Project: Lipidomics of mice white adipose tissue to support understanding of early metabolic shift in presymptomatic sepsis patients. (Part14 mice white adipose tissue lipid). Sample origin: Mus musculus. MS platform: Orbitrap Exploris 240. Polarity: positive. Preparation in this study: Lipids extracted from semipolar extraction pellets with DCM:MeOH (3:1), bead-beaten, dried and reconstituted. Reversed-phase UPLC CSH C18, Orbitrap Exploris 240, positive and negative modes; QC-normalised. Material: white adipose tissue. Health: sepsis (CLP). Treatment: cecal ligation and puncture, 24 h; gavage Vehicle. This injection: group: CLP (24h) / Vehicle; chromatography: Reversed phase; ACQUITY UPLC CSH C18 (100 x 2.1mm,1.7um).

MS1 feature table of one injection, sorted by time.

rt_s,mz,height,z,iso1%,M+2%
617,1225.379,2.0e6,-,-,-
617,412.778,1.9e6,-,-,-
617,1201.878,1.8e6,-,-,-
617,839.569,1.0e6,-,-,-
617,844.652,7.9e5,-,-,-
618,859.693,1.3e6,-,-,-
618,845.651,1.0e6,-,-,-
618,836.564,8.0e5,-,-,-
618,938.538,7.6e5,-,-,-
620,815.623,9.5e5,-,-,-
620,708.022,6.3e5,-,-,-
621,907.555,4.6e5,-,-,-
621,840.569,4.4e5,-,-,-
621,575.494,5.4e5,-,-,-
621,924.269,5.3e5,-,-,-
622,663.496,3.1e6,1,52,-
622,679.471,1.9e6,-,-,-
622,834.598,1.3e6,1,43,-
622,1103.266,6.2e5,-,-,-
622,728.230,6.1e5,1,52,-
622,759.573,3.0e5,-,-,-
623,591.499,3.0e6,1,41,10
623,337.274,1.7e6,1,27,-
623,311.258,1.3e6,1,35,-
623,1253.989,5.4e5,1,81,-
623,862.633,4.8e5,-,-,-
623,587.464,4.2e5,-,-,-
623,331.248,3.0e5,-,-,-
623,686.572,1.1e6,1,44,-
623,582.508,6.4e5,1,39,-
624,573.488,3.2e6,1,43,-
624,1048.203,1.5e6,1,64,-
624,1100.268,9.7e5,1,97,95
624,664.586,8.2e5,1,39,-
624,700.588,4.7e5,-,-,-
625,652.531,5.6e5,-,-,-
625,622.540,4.9e5,-,-,-
625,1104.263,4.2e5,-,-,-
625,675.452,6.0e5,1,48,-
626,634.540,8.9e5,1,46,-
626,1073.233,3.3e5,-,-,-
627,371.241,4.2e5,-,-,-
627,652.579,3.6e5,-,-,-
627,804.284,3.6e5,1,55,-
627,983.313,3.4e5,-,-,-
628,802.284,5.8e5,-,-,-
628,984.309,3.5e5,-,-,-
629,1160.233,3.7e5,1,104,108
630,1105.171,6.7e5,1,91,55
630,890.282,5.7e5,1,87,66
630,982.312,4.2e5,-,-,-
630,925.272,4.0e5,-,-,-
630,862.251,3.5e6,1,77,75
630,876.267,1.6e6,1,81,-
630,879.266,5.7e5,-,-,-
630,803.285,4.6e5,-,-,-
630,839.172,4.5e5,-,-,-
630,840.173,3.9e5,-,-,-
630,849.236,3.0e5,-,-,-
631,855.149,1.1e6,1,79,82
631,926.258,5.8e5,-,-,-
631,760.236,3.0e5,-,-,-
632,817.193,2.7e6,-,-,-
632,1104.170,6.7e5,-,-,-
632,744.260,6.5e5,1,55,56
632,927.251,5.8e5,1,62,-
632,718.575,3.3e6,-,-,-
632,818.194,2.3e6,1,81,49
632,878.266,1.2e6,-,-,-
632,371.101,8.1e5,-,-,-
632,628.195,3.5e5,-,-,-
632,424.363,2.9e5,-,-,-
632,202.072,2.9e5,-,-,-
633,1031.316,1.7e6,1,46,-
633,1039.315,1.4e6,-,-,-
633,1025.300,1.1e6,-,-,-
633,998.114,6.3e5,-,-,-
633,1013.304,6.1e5,1,96,-
633,848.615,5.4e5,-,-,-
633,860.237,3.8e5,-,-,-
634,964.254,1.5e6,1,68,45
634,712.587,4.4e5,-,-,-
634,389.397,3.1e5,-,-,-
634,719.578,1.5e6,1,27,-
634,1007.289,4.9e5,-,-,-
635,1203.972,3.7e6,-,-,-
635,684.556,3.4e6,1,59,-
635,689.512,1.9e6,1,50,-
635,705.486,1.1e6,-,-,-
635,268.978,7.8e5,-,-,-
635,285.010,7.0e5,-,-,-
635,356.070,6.7e5,-,-,-
635,627.533,5.4e5,-,-,-
635,225.043,4.6e5,-,-,-
636,1030.318,3.5e6,-,-,-
636,1043.338,2.3e6,1,52,-
636,203.086,1.7e6,-,-,-
636,1000.178,1.4e6,1,52,-
636,1006.236,9.2e5,-,-,-
636,1012.304,6.2e5,-,-,-
636,849.509,5.3e5,-,-,-
636,249.826,4.3e5,-,-,-
636,227.452,4.3e5,-,-,-
636,250.075,4.2e5,-,-,-
636,1015.306,3.4e5,-,-,-
636,249.819,3.4e5,-,-,-
636,249.569,3.3e5,-,-,-
636,299.062,1.5e6,-,-,-
636,359.029,1.5e6,-,-,-
636,791.539,1.4e6,1,37,-
636,355.070,1.4e6,-,-,-
636,841.644,9.3e5,1,47,-
636,429.089,5.3e5,-,-,-
636,508.582,4.9e5,-,-,-
636,787.533,4.5e5,-,-,-
636,249.576,4.2e5,-,-,-
637,1204.975,3.1e6,-,-,-
637,1019.217,2.4e6,1,94,101
637,1270.971,1.9e6,1,86,58
637,337.274,1.6e6,-,-,-
637,1000.397,1.2e6,-,-,-
637,778.589,1.2e6,1,75,-
637,963.253,1.0e6,-,-,-
637,1278.937,9.8e5,-,-,-
637,1000.113,6.6e5,-,-,-
637,852.509,6.1e5,-,-,-
637,766.538,5.5e5,-,-,-
637,753.565,4.9e5,-,-,-
637,709.557,4.0e5,-,-,-
638,1345.938,2.9e6,-,-,-
638,1292.904,1.3e6,-,-,-
638,1431.002,9.2e5,1,74,-
638,607.390,8.5e5,-,-,-
638,1414.006,5.5e5,-,-,-
638,792.604,4.9e5,-,-,-
638,665.497,4.9e5,-,-,-
638,747.562,4.7e5,-,-,-
638,1024.217,4.2e5,-,-,-
638,807.509,3.8e5,-,-,-
638,744.595,3.5e5,-,-,-
638,790.535,2.8e6,-,-,-
638,848.506,7.5e5,-,-,-
638,1007.238,7.4e5,-,-,-
638,874.486,7.3e5,-,-,-
638,1206.984,4.7e5,-,-,-
638,634.540,4.5e5,-,-,-
638,360.029,4.3e5,-,-,-
638,223.064,3.6e5,-,-,-
639,1384.971,1.7e6,1,97,54
639,1349.889,9.0e5,-,-,-
639,748.543,6.5e5,1,72,-
639,812.519,5.6e5,-,-,-
639,227.449,4.2e5,-,-,-
640,1277.934,2.8e6,-,-,-
640,1347.881,2.6e6,-,-,-
640,1291.898,1.6e6,-,-,-
640,1363.854,7.9e5,1,116,-
640,1346.940,6.7e5,-,-,-
640,704.413,5.5e5,-,-,-
640,1413.006,5.4e5,-,-,-
640,658.540,5.2e5,-,-,-
640,438.379,3.1e5,-,-,-
640,721.507,2.4e6,-,-,-
640,748.585,1.7e6,1,55,-
640,752.565,1.5e6,-,-,-
640,725.536,1.1e6,-,-,-
640,1293.905,6.4e5,-,-,-
640,1325.897,5.6e5,-,-,-
640,1428.022,4.9e5,-,-,-
640,797.625,4.7e5,-,-,-
641,694.496,2.9e6,1,49,-
641,702.214,4.3e5,-,-,-
641,764.540,3.9e5,-,-,-
642,1348.886,1.9e6,-,-,-
642,806.502,7.5e5,-,-,-
642,1365.862,4.9e5,-,-,-
642,1350.892,3.9e5,-,-,-
642,924.270,3.8e5,-,-,-
642,926.266,3.1e5,-,-,-
642,809.585,3.0e5,-,-,-
643,795.573,1.4e6,1,34,-
645,794.569,2.7e6,-,-,-
647,988.235,1.0e6,1,39,19
647,537.535,5.2e5,-,-,-
647,610.625,3.4e5,1,43,-
648,984.237,3.5e6,1,93,88
650,1012.262,3.1e5,-,-,-
650,1014.261,2.9e5,1,57,-
651,562.518,2.9e5,1,41,-
652,540.535,1.5e6,-,-,-
654,541.538,6.1e5,1,22,-
657,239.149,4.9e5,-,-,-
658,279.232,9.5e5,-,-,-
658,1229.987,8.4e5,1,76,31
658,716.433,6.3e5,-,-,-
659,834.221,3.2e6,1,74,72
659,648.555,1.7e6,-,-,-
659,702.469,1.4e6,-,-,-
659,790.612,9.3e5,-,-,-
659,659.476,7.5e5,-,-,-
659,1297.993,7.1e5,-,-,-
659,838.214,6.0e5,-,-,-
659,640.535,5.3e5,-,-,-
659,824.617,1.1e6,-,-,-
659,634.412,8.1e5,-,-,-
659,730.484,6.3e5,-,-,-
659,734.571,4.5e5,-,-,-
660,636.574,9.3e5,-,-,-
660,335.258,7.0e5,-,-,-
660,1271.976,6.0e5,-,-,-
660,228.105,5.2e5,-,-,-
660,263.237,5.1e5,-,-,-
660,261.221,3.9e5,-,-,-
660,258.097,3.6e5,-,-,-
661,701.465,2.4e6,-,-,-
661,675.566,1.4e6,-,-,-
661,822.636,8.8e5,-,-,-
661,677.555,6.4e5,-,-,-
661,836.615,3.4e6,1,64,-
661,1361.062,2.9e6,1,90,48
661,678.549,2.0e6,1,44,-
661,745.593,1.2e6,-,-,-
661,837.218,1.2e6,-,-,-
661,769.455,7.0e5,-,-,-
661,236.167,6.0e5,-,-,-
661,706.578,5.7e5,-,-,-
661,1296.987,5.1e5,-,-,-
661,924.273,4.8e5,1,68,-
662,747.563,2.6e6,1,17,-
662,591.498,9.4e5,-,-,-
662,649.560,7.6e5,-,-,-
662,707.482,6.0e5,-,-,-
662,227.453,3.0e5,-,-,-
663,203.086,1.9e6,-,-,-
663,771.640,1.2e6,1,41,-
663,300.144,7.6e5,-,-,-
663,603.536,6.5e5,-,-,-
663,339.290,6.2e5,-,-,-
663,764.573,5.7e5,-,-,-
663,1488.101,3.1e6,1,94,41
663,227.450,4.8e5,-,-,-
663,880.245,4.4e5,-,-,-
663,679.592,4.2e5,-,-,-
664,766.536,2.6e6,-,-,-
664,658.475,2.1e6,-,-,-
664,838.628,8.5e5,-,-,-
664,744.465,7.7e5,-,-,-
664,640.526,5.9e5,-,-,-
664,828.505,5.3e5,-,-,-
665,1044.204,2.3e6,1,89,-
665,817.643,1.1e6,-,-,-
665,878.247,9.1e5,-,-,-
665,596.526,7.1e5,1,57,-
665,834.600,7.1e5,-,-,-
665,788.517,3.5e5,-,-,-
665,274.274,3.2e5,-,-,-
665,344.228,3.1e5,-,-,-
666,767.540,1.1e6,-,-,-
666,829.678,4.5e5,-,-,-
666,926.268,3.7e5,-,-,-
667,662.599,6.2e5,-,-,-
667,835.602,5.8e5,-,-,-
667,850.490,4.8e5,-,-,-
667,1054.353,3.9e5,-,-,-
667,699.478,3.6e5,-,-,-
667,1104.263,3.3e5,-,-,-
667,770.568,1.2e6,1,54,-
667,371.240,5.5e5,-,-,-
667,839.635,3.4e5,-,-,-
669,778.565,1.2e6,-,-,-
670,722.528,7.2e5,1,61,21
670,601.480,3.5e5,1,52,-
671,708.513,1.7e6,1,48,16
671,670.187,6.2e5,1,67,49
671,798.540,4.3e5,1,50,-
673,774.253,5.5e5,1,71,58
674,968.205,5.1e5,1,85,84
675,1100.266,7.5e5,1,95,93
675,748.613,5.7e5,-,-,-
675,1072.234,4.7e5,1,95,80
679,747.609,2.1e6,-,-,-
683,824.616,1.4e6,1,56,15
691,862.252,6.2e5,1,87,65
692,712.289,1.1e6,1,63,46
692,715.527,3.0e5,-,-,-
692,710.572,6.6e5,1,52,-
694,684.557,8.6e5,1,48,-
694,689.513,3.7e5,-,-,-
696,596.525,1.6e6,1,38,9
696,601.481,9.2e5,1,37,8
696,617.454,5.8e5,1,42,15
696,624.556,4.2e5,1,42,-
696,712.586,3.3e5,1,42,-
701,986.236,4.2e5,1,62,36
702,796.622,1.4e6,1,49,12
702,686.573,8.6e5,1,46,-
702,984.237,5.3e5,-,-,-
702,700.589,3.0e5,1,55,-
703,658.541,2.0e6,1,44,-
703,679.470,7.2e5,-,-,-
704,663.496,1.1e6,1,47,-
705,774.253,4.6e5,1,68,50
708,1100.266,4.4e5,1,92,103
708,663.454,1.8e6,1,49,11
709,665.512,2.4e6,-,-,-
710,683.490,3.0e5,1,34,-
710,688.588,1.5e6,1,47,-
710,762.601,3.2e5,1,50,-
711,722.528,6.2e5,1,59,91
711,709.515,5.8e5,-,-,-
712,681.486,2.1e6,1,43,-
712,666.515,1.1e6,1,26,6
712,822.598,3.8e5,-,-,-
713,1044.203,1.2e6,1,97,-
714,794.569,1.0e6,1,52,20
715,732.553,3.0e5,1,43,-
716,770.569,1.6e6,1,48,13
718,622.541,1.9e6,1,44,10
718,651.575,3.0e5,-,-,-
721,650.572,6.9e5,-,-,-
721,726.605,4.6e5,1,42,13
722,705.486,1.5e6,-,-,-
722,627.496,1.3e6,1,47,-
722,712.588,1.1e6,1,54,-
722,684.556,2.4e6,1,48,-
722,643.470,1.2e6,1,38,-
723,689.512,1.9e6,1,51,12
723,840.638,4.6e5,1,22,-
724,706.489,8.0e5,1,35,-
724,796.523,3.7e5,1,42,-
724,825.648,3.2e5,1,47,24
725,838.632,2.6e6,1,56,-
725,774.540,1.2e6,1,51,14
725,790.508,3.9e5,1,51,15
726,812.616,2.0e6,1,52,15
728,781.620,5.3e5,-,-,-
729,785.653,2.2e6,1,51,14
729,728.559,9.8e5,-,-,-
730,772.621,2.1e6,1,50,13
730,579.439,5.2e5,-,-,-
731,563.465,7.7e5,1,44,9
731,1040.298,4.6e5,1,100,91
731,729.562,4.6e5,1,26,-
731,1026.280,3.2e5,1,100,90
732,984.237,2.8e6,1,93,86
733,778.575,1.3e6,1,49,16
734,1012.268,1.1e6,1,88,86
734,782.570,6.3e5,1,55,-
735,909.239,6.4e5,-,-,-
736,758.570,3.9e5,-,-,-
737,908.239,8.0e5,-,-,-
737,910.238,5.8e5,1,58,31
737,784.582,3.1e5,1,43,-
738,1044.204,1.2e6,1,99,94
739,1100.266,5.1e5,1,103,105
739,1073.235,3.1e5,1,74,52
741,1103.266,3.3e5,1,63,26
742,740.265,8.1e5,1,75,52
742,610.221,3.5e5,1,59,-
743,1134.254,3.4e5,1,96,100
752,742.611,3.1e5,-,-,-
756,612.556,8.6e5,1,44,-
756,626.572,5.8e5,1,49,-
756,648.556,4.3e5,1,58,-
757,948.361,1.3e6,-,-,-
757,668.262,6.8e5,1,63,46
757,549.487,6.4e5,1,38,-
757,605.454,3.2e6,1,39,14
757,1102.266,3.8e5,-,-,-
758,1155.971,1.4e6,1,70,28
759,949.362,1.1e6,1,87,49
759,934.337,6.8e5,1,82,71
759,728.559,3.7e6,1,43,12
759,1100.266,3.8e5,1,98,-
759,1047.203,3.2e5,1,56,-
760,920.329,3.7e6,1,90,74
760,639.496,1.1e6,-,-,-
760,662.572,7.4e5,1,53,-
760,933.324,5.8e5,-,-,-
760,203.086,3.9e5,-,-,-
760,1074.234,3.0e5,-,-,-
761,914.231,3.2e5,1,80,36
761,634.541,1.5e6,1,45,-
761,754.575,8.4e5,1,43,-
761,826.573,5.7e5,1,61,27
761,676.588,3.2e5,1,62,-
762,833.650,6.5e5,1,47,-
762,640.500,5.2e5,1,28,-
762,650.535,3.2e5,-,-,-
763,810.598,3.1e6,1,46,11
763,655.468,6.9e5,1,49,-
763,759.573,5.8e5,1,36,17
764,872.569,4.2e5,1,60,-
765,758.570,1.2e6,-,-,-
765,965.302,7.5e5,1,87,50
766,707.501,7.0e5,-,-,-
766,908.239,3.6e6,1,86,74
766,964.301,7.6e5,-,-,-
767,787.660,6.8e5,-,-,-
768,714.603,5.2e5,1,53,-
